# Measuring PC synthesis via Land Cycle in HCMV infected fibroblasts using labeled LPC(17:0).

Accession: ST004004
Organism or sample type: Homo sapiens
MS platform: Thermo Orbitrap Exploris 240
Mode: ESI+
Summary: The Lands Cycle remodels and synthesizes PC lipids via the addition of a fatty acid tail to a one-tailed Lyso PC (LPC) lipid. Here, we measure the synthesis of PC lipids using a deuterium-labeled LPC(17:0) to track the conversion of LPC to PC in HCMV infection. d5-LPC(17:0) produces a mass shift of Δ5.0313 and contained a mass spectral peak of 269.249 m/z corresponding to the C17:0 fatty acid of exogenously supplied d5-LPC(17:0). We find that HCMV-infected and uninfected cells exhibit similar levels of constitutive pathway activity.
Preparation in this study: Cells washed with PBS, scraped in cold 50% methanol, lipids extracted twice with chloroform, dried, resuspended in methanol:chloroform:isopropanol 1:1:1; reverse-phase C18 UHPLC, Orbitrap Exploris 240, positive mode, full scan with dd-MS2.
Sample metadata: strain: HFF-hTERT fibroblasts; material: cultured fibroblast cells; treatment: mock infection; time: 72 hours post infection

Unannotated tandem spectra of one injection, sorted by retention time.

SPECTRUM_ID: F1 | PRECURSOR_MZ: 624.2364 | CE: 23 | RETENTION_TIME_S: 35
M/Z;rel_int (%)
73.900;87
105.119;82
312.725;76
621.382;100

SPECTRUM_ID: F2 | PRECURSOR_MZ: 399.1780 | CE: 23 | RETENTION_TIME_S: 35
M/Z;rel_int (%)
50.080;3
51.043;2
67.022;2
114.979;3
160.866;3
308.355;3
399.178;100

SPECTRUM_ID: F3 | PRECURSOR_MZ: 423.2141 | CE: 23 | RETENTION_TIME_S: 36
M/Z;rel_int (%)
52.000;9
54.033;8
81.955;9
125.138;9
212.825;8
268.283;10
276.917;9
312.955;8
423.214;100

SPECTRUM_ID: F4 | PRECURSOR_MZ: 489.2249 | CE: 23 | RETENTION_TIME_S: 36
M/Z;rel_int (%)
65.085;8
69.960;8
132.921;7
140.997;9
228.040;9
418.992;7
489.225;100

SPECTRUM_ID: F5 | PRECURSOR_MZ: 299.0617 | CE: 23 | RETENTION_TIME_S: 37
M/Z;rel_int (%)
62.008;36
72.009;39
139.863;47
146.842;46
172.968;44
196.777;46
287.192;40
299.062;100

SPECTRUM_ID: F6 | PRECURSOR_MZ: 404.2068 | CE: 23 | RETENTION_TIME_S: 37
M/Z;rel_int (%)
53.187;88
63.231;82
82.214;92
84.226;84
99.322;77
172.411;73
395.718;100

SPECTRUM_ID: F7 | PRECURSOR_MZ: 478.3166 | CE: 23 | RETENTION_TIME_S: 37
M/Z;rel_int (%)
100.118;100
140.046;90
188.822;96
328.354;88
460.375;89

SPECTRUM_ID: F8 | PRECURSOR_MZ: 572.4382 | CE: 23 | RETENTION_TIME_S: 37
M/Z;rel_int (%)
68.028;88
126.974;89
203.855;80
228.932;100
472.490;98

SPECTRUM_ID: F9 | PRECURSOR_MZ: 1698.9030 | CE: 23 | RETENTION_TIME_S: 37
M/Z;rel_int (%)
274.218;81
448.020;84
581.413;98
701.328;79
995.161;100
1543.623;94

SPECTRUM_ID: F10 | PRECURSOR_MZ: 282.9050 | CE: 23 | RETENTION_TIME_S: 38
M/Z;rel_int (%)
82.018;94
88.978;100
185.957;96

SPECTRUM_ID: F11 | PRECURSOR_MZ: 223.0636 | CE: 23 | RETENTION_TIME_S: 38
M/Z;rel_int (%)
199.840;12
204.024;13
223.064;100

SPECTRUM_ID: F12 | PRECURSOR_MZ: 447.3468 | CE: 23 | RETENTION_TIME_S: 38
M/Z;rel_int (%)
84.975;100
90.976;67
99.857;78
137.012;79
